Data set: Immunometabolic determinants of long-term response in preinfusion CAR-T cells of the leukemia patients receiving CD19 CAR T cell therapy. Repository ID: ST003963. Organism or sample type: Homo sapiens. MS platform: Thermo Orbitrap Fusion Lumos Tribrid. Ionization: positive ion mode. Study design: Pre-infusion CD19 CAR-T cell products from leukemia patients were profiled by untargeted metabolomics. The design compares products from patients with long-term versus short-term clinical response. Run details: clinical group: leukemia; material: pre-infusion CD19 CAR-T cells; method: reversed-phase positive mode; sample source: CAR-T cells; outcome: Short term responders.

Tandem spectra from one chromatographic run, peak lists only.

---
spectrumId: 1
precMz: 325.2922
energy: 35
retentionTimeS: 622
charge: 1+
mz_array: [75.026,83.085,93.036,95.085,107.052,109.065,115.057,116.052,121.101,123.081,123.117,137.096,153.158,155.827,217.051,297.261,312.677,325.293]
intensity_array: [966,20,999,26,26,25,36,102,31,36,21,27,23,20,22,42,22,958]

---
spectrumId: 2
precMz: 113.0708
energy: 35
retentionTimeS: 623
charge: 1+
mz_array: [54.034,56.049,58.065,59.049,60.044,68.049,69.045,70.065,71.060,72.044,83.060,84.068,84.081,85.076,86.060,95.060,96.081,113.071]
intensity_array: [181,52,39,24,18,33,30,59,21,14,999,15,39,30,94,90,40,208]

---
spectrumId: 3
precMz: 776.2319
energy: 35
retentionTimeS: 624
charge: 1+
mz_array: [91.057,149.045,167.055,184.073,185.077,223.064,225.043,281.051,285.010,297.083,299.062,341.018,355.070,359.029,371.102,429.089,445.121,503.108]
intensity_array: [98,165,129,751,111,291,239,205,582,130,667,88,999,449,691,394,260,110]

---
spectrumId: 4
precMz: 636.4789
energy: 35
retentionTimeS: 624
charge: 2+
mz_array: [115.075,117.091,157.122,175.133,178.282,233.175,262.196,291.217,291.718,320.238,349.258,367.270,407.302,425.310,465.342,964.718,997.628,1022.758]
intensity_array: [349,579,280,999,193,705,302,295,137,140,223,205,168,138,189,131,133,146]

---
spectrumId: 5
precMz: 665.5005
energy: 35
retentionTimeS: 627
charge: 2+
mz_array: [117.091,157.123,175.133,204.154,233.175,262.196,291.217,349.259,367.270,407.302,425.312,465.344,479.236,523.385,535.299,591.362,647.425,657.488]
intensity_array: [721,260,999,167,874,300,474,343,193,402,177,326,208,178,286,485,637,161]

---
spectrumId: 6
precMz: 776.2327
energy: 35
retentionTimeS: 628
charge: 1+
mz_array: [91.057,149.045,167.055,184.074,223.064,225.043,281.051,283.031,285.010,297.083,299.062,341.018,355.070,359.029,371.101,429.089,445.120,503.107]
intensity_array: [135,165,116,420,260,311,267,82,666,112,677,139,999,473,740,392,227,106]

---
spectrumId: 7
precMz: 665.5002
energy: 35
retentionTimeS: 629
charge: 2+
mz_array: [157.122,175.133,176.137,178.288,204.154,233.175,234.178,262.196,291.218,349.259,367.270,407.302,408.305,425.313,465.344,466.347,523.386,657.491]
intensity_array: [297,999,174,221,134,786,166,175,368,318,227,343,221,206,177,150,144,180]

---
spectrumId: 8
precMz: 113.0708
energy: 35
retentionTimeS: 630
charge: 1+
mz_array: [54.034,56.049,58.065,59.049,60.044,68.049,69.045,70.029,70.065,71.060,72.044,83.060,84.081,85.076,86.060,95.060,96.081,113.071]
intensity_array: [181,65,45,32,24,34,28,16,67,23,15,999,45,25,99,96,38,215]

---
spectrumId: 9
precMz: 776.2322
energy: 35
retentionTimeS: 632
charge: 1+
mz_array: [91.057,149.045,167.055,184.074,223.064,225.043,281.051,283.031,285.010,297.083,299.062,341.018,355.070,359.029,371.102,429.089,445.120,503.108]
intensity_array: [141,173,115,185,269,354,253,80,741,122,704,111,999,522,648,340,231,97]

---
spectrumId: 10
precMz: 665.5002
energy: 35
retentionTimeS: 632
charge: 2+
mz_array: [117.091,137.107,157.122,175.133,204.154,233.175,262.196,291.217,299.731,309.228,349.259,367.270,407.301,425.312,465.342,483.353,523.384,657.488]
intensity_array: [464,143,256,999,182,777,275,432,113,180,315,249,362,259,257,108,187,108]

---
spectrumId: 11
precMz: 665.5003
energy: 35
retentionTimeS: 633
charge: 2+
mz_array: [157.122,175.133,176.136,178.279,178.289,233.175,234.178,262.196,262.698,291.217,349.259,350.263,367.270,407.301,408.304,425.311,465.343,657.490]
intensity_array: [353,999,145,178,205,881,204,238,169,363,270,149,215,376,221,181,222,159]

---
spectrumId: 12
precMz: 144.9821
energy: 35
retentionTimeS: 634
mz_array: [56.049,58.065,62.929,70.065,72.044,75.026,80.939,86.060,88.076,93.036,99.091,100.076,103.955,117.102,121.966,127.087,131.962,144.982]
intensity_array: [14,15,762,18,20,46,18,38,23,57,30,17,282,23,999,14,37,110]

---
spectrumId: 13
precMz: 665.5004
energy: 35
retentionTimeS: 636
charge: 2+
mz_array: [117.091,157.123,175.133,178.280,178.291,233.175,262.196,291.217,349.260,407.302,425.312,440.208,465.344,497.274,558.421,591.364,609.402,647.423]
intensity_array: [524,214,999,729,415,771,190,474,285,465,208,255,285,385,182,230,226,262]

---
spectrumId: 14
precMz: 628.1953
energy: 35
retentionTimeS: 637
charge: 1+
mz_array: [91.057,136.118,149.045,223.064,225.044,268.978,281.052,283.030,285.010,289.782,297.083,299.062,355.071,359.030,371.102,392.149,429.090,445.122]
intensity_array: [190,55,94,538,406,68,132,66,643,64,116,448,999,256,657,53,114,110]

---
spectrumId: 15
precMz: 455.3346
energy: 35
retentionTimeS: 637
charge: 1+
mz_array: [149.616,149.624,149.631,455.335]
intensity_array: [13,13,10,999]

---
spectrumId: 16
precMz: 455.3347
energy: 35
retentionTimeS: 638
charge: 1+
mz_array: [68.068,74.096,236.004,241.091,335.317,385.447,440.891]
intensity_array: [739,999,696,779,631,658,703]

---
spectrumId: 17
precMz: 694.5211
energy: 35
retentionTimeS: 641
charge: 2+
mz_array: [157.122,159.138,175.133,204.154,233.175,251.185,262.196,291.217,309.228,349.260,367.270,407.302,425.312,465.343,483.355,523.386,674.509,686.511]
intensity_array: [340,114,999,177,785,95,186,508,108,304,213,335,190,161,99,130,97,91]

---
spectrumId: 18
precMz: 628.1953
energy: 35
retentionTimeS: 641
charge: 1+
mz_array: [91.057,109.101,167.056,223.064,225.043,281.052,283.031,285.010,297.083,299.063,355.071,359.029,371.102,373.079,384.936,429.091,445.121,446.083]
intensity_array: [165,59,73,396,211,114,61,442,88,364,999,167,726,50,37,126,130,46]

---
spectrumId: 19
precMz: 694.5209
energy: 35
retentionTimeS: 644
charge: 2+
mz_array: [137.107,157.122,159.138,175.133,204.154,233.175,251.185,262.196,291.217,309.228,349.259,367.269,407.301,425.311,465.343,483.353,523.385,616.464]
intensity_array: [103,348,110,999,166,840,102,207,448,114,337,221,310,241,215,129,172,98]

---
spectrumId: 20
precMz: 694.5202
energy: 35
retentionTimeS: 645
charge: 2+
mz_array: [157.123,159.138,175.133,178.279,178.289,204.155,233.175,234.179,262.196,262.698,291.217,292.222,349.259,367.270,407.301,408.305,425.312,523.387]
intensity_array: [437,136,999,254,355,146,788,140,184,173,332,151,248,189,292,163,196,158]

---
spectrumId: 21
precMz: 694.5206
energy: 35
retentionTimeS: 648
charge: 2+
mz_array: [137.107,157.123,175.133,233.175,251.186,262.196,291.217,309.229,349.259,367.270,407.302,425.312,465.343,483.354,523.387,558.424,616.466,674.509]
intensity_array: [116,344,999,889,121,209,530,188,252,246,326,262,201,128,168,114,101,104]

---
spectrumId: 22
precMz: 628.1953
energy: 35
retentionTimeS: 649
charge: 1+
mz_array: [91.057,149.045,223.064,225.043,227.022,268.979,281.052,283.030,285.010,297.083,299.062,341.018,355.070,355.095,359.029,371.102,429.090,445.122]
intensity_array: [209,109,430,356,43,70,169,52,678,87,412,69,999,45,240,621,142,102]

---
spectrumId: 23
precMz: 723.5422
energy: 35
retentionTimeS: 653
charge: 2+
mz_array: [149.600,149.607,149.616,149.625,149.634,157.122,175.133,178.286,233.175,262.196,291.217,309.227,349.260,367.270,407.302,425.312,465.344,615.452]
intensity_array: [156,284,418,425,271,371,999,180,954,294,406,203,378,321,420,161,279,154]

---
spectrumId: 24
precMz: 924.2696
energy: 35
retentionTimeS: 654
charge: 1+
mz_array: [149.045,223.064,225.043,281.051,285.010,286.011,299.062,300.064,355.071,356.072,359.029,360.030,371.102,372.103,429.090,430.091,445.121,446.122]
intensity_array: [163,266,264,140,507,238,590,229,999,569,452,185,765,546,521,422,287,228]

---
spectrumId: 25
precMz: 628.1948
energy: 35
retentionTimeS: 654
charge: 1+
mz_array: [90.025,91.057,149.045,223.064,225.043,268.978,281.051,285.010,297.083,299.062,341.019,355.070,359.028,371.102,418.994,419.071,429.090,445.120]
intensity_array: [79,227,90,388,363,85,168,670,112,453,90,999,158,653,103,82,132,166]

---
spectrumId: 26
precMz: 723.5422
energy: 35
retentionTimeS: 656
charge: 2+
mz_array: [157.122,175.133,204.154,233.175,251.186,262.196,291.218,309.228,320.239,349.260,367.270,407.301,425.312,465.344,483.355,523.385,674.508,723.543]
intensity_array: [295,999,146,910,134,273,435,148,129,297,183,419,203,261,153,143,116,125]

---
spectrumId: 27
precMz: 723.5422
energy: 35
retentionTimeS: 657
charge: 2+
mz_array: [149.614,149.623,157.122,175.133,176.136,233.175,234.178,262.196,262.698,291.217,349.259,350.264,367.269,407.301,408.306,425.312,465.343,715.534]
intensity_array: [141,200,332,999,193,729,145,139,151,372,241,145,171,256,140,177,184,132]

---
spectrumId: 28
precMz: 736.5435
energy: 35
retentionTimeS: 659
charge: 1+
mz_array: [86.097,94.085,98.098,125.001,184.075,185.079,291.012,430.527,534.977,588.752]
intensity_array: [95,81,111,105,999,271,92,98,87,104]

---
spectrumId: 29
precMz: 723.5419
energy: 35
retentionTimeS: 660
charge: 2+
mz_array: [157.122,175.133,204.154,233.175,262.196,291.217,299.730,309.228,328.751,349.259,367.270,407.301,425.312,465.343,483.354,523.385,558.421,616.464]
intensity_array: [299,999,186,885,229,398,100,157,126,284,192,364,215,229,106,137,102,94]

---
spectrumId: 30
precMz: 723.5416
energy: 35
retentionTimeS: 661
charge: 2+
mz_array: [157.123,159.138,175.133,176.137,178.287,233.175,233.677,234.179,262.196,291.218,309.228,349.260,367.270,407.301,408.305,425.312,465.344,523.385]
intensity_array: [371,107,999,165,170,739,114,191,113,336,115,286,198,262,111,134,180,109]
